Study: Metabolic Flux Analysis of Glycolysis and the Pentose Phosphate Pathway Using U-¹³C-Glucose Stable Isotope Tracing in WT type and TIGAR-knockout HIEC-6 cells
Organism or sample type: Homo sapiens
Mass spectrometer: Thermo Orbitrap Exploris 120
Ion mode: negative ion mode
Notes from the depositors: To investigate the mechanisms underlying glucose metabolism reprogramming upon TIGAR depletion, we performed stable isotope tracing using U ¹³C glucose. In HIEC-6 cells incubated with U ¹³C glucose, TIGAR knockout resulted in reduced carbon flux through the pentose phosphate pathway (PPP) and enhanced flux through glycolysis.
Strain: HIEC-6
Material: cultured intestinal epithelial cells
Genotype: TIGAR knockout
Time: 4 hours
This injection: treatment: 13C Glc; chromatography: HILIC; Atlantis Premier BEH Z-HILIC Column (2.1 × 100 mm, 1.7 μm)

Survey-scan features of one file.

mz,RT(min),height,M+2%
141.017,2.22,1.5e6,-
317.148,2.24,6.0e5,-
412.105,2.24,4.7e5,-
411.107,2.24,2.2e5,-
293.043,2.25,1.9e5,-
388.060,2.25,3.5e5,-
265.148,2.25,3.0e5,-
272.099,2.25,2.1e5,-
208.065,2.26,1.6e6,6
307.047,2.26,1.6e6,-
209.155,2.26,7.0e5,-
530.199,2.26,4.9e5,-
213.094,2.26,2.9e5,-
447.170,2.26,2.1e5,-
236.105,2.26,1.9e5,-
267.091,2.26,1.8e5,-
146.966,2.26,1.0e6,-
215.065,2.26,9.5e5,-
243.062,2.26,6.6e5,-
379.118,2.26,5.2e5,19
299.138,2.26,4.3e5,-
353.078,2.26,3.9e5,-
265.951,2.26,3.3e5,-
263.954,2.26,3.3e5,-
450.191,2.26,2.8e5,-
684.274,2.26,2.5e5,-
259.962,2.26,2.1e5,-
153.031,2.26,2.0e5,-
192.911,2.26,1.8e5,-
260.955,2.27,1.7e6,16
377.123,2.27,1.5e6,-
448.196,2.27,1.0e6,-
285.977,2.27,6.6e5,-
306.049,2.27,6.5e5,42
188.046,2.27,5.9e5,-
381.095,2.27,5.2e5,-
114.934,2.27,3.6e5,-
483.178,2.27,3.6e5,-
293.175,2.27,3.4e5,-
222.982,2.27,3.3e5,-
247.026,2.27,2.9e5,-
298.130,2.27,2.8e5,-
696.230,2.27,2.4e5,-
343.172,2.27,2.2e5,-
390.058,2.27,1.9e5,-
267.949,2.27,1.7e5,-
100.934,2.27,1.4e6,-
115.921,2.27,9.9e5,-
246.028,2.27,9.6e5,38
317.102,2.27,8.1e5,42
117.929,2.27,7.9e5,-
531.197,2.27,7.1e5,12
288.077,2.27,4.8e5,-
683.276,2.27,2.7e5,-
240.992,2.27,2.6e5,-
201.071,2.27,2.5e5,-
316.890,2.27,2.4e5,-
336.110,2.27,2.4e5,-
612.202,2.27,2.3e5,-
697.228,2.27,2.2e5,-
355.073,2.27,1.9e5,49
361.105,2.27,1.9e5,-
504.263,2.27,1.7e5,-
195.906,2.28,4.7e5,-
365.167,2.28,4.0e5,-
460.123,2.28,3.9e5,-
253.145,2.28,3.5e5,-
359.150,2.28,3.3e5,-
613.200,2.28,3.1e5,-
118.927,2.28,2.7e5,-
436.240,2.28,2.2e5,-
202.038,2.28,2.0e5,-
265.037,2.28,5.0e5,-
190.043,2.28,1.7e5,-
141.017,2.29,8.8e5,-
202.079,2.29,8.4e5,-
459.126,2.29,2.7e5,-
287.974,2.29,2.2e5,-
203.087,2.29,5.3e5,-
141.017,2.30,1.2e6,-
542.126,2.30,1.9e5,-
141.017,2.31,1.2e6,-
168.836,2.34,4.3e5,-
141.017,2.35,1.7e6,-
201.025,2.35,4.5e5,-
165.837,2.35,2.1e5,-
116.972,2.36,2.8e5,-
189.034,2.36,1.8e5,-
211.929,2.36,2.2e5,-
201.026,2.37,4.3e5,-
168.836,2.37,4.2e5,-
141.017,2.38,1.7e6,-
242.078,2.38,2.1e5,-
143.991,2.38,2.0e5,-
117.929,2.38,4.3e5,-
214.016,2.41,5.7e5,-
117.929,2.41,4.3e5,-
248.951,2.41,3.6e5,-
114.949,2.41,3.1e5,-
148.921,2.41,2.3e5,-
287.902,2.41,2.0e5,-
189.971,2.41,3.1e5,-
149.919,2.41,2.4e5,-
125.875,2.42,6.2e5,-
287.014,2.42,9.7e5,9
359.923,2.43,4.5e5,-
85.004,2.43,3.7e5,-
166.018,2.43,4.5e5,-
168.025,2.43,2.3e5,-
357.926,2.43,1.2e6,-
216.990,2.43,7.8e5,-
381.971,2.43,5.7e5,11
321.950,2.43,4.2e5,-
127.872,2.43,2.1e5,-
125.875,2.44,6.8e5,-
293.175,2.44,3.0e5,-
454.969,2.44,2.4e5,-
285.089,2.44,1.2e6,5
260.883,2.44,9.4e5,61
453.044,2.44,6.0e5,10
377.123,2.44,5.9e5,-
247.026,2.44,2.9e5,-
383.020,2.44,2.6e5,-
355.003,2.44,1.9e5,-
134.895,2.45,1.8e6,-
380.046,2.45,1.3e6,6
320.025,2.45,6.7e5,-
288.077,2.45,3.3e5,-
319.027,2.45,2.6e5,-
131.084,2.45,2.3e5,-
450.121,2.45,2.3e5,-
298.130,2.45,2.1e5,-
365.167,2.45,1.9e5,-
283.164,2.45,1.8e6,-
100.934,2.45,1.5e6,-
212.090,2.45,1.4e6,-
451.119,2.45,1.0e6,5
208.056,2.45,6.9e5,-
246.028,2.45,6.6e5,33
209.155,2.45,6.1e5,-
338.995,2.45,5.2e5,-
317.102,2.45,4.9e5,36
285.977,2.45,3.8e5,-
306.049,2.45,3.7e5,47
222.982,2.45,2.8e5,-
275.037,2.45,2.7e5,-
188.046,2.45,2.6e5,-
94.981,2.45,2.3e5,-
460.123,2.45,2.2e5,-
238.067,2.45,2.1e5,-
101.934,2.45,2.1e5,-
262.953,2.45,1.9e5,-
176.895,2.45,1.7e5,-
354.076,2.46,1.5e6,34
449.194,2.46,8.7e5,-
215.065,2.46,4.1e5,-
265.037,2.46,3.6e5,-
253.145,2.46,3.5e5,-
448.196,2.46,2.9e5,-
353.078,2.46,2.5e5,-
379.117,2.46,2.3e5,-
381.095,2.46,2.2e5,-
263.954,2.46,2.1e5,-
127.872,2.46,1.9e5,-
530.199,2.46,1.8e5,-
272.099,2.46,1.7e5,-
260.955,2.46,1.3e6,-
202.079,2.46,8.9e5,-
171.078,2.46,2.1e5,-
531.197,2.46,2.0e5,-
324.048,2.46,1.9e5,-
118.927,2.46,1.8e5,-
307.047,2.47,1.0e6,-
115.921,2.47,9.6e5,-
125.875,2.47,5.3e5,-
522.189,2.47,4.1e5,-
283.003,2.47,2.7e5,-
265.951,2.47,2.5e5,-
316.890,2.47,2.2e5,-
521.192,2.47,2.0e5,-
117.929,2.47,7.0e5,-
136.892,2.47,6.2e5,-
356.159,2.47,6.0e5,-
427.071,2.47,3.9e5,-
428.996,2.47,2.9e5,46
524.114,2.47,2.5e5,-
201.071,2.47,2.4e5,-
157.037,2.47,2.1e5,-
134.895,2.48,1.8e6,-
116.051,2.48,4.3e5,-
331.954,2.48,4.1e5,59
358.084,2.48,3.7e5,-
429.068,2.48,1.8e5,-
159.093,2.48,4.2e5,-
261.041,2.48,3.4e5,32
288.060,2.48,2.5e5,-
225.065,2.48,4.4e5,-
390.097,2.48,2.6e5,-
159.939,2.49,5.7e5,-
285.085,2.49,5.2e5,-
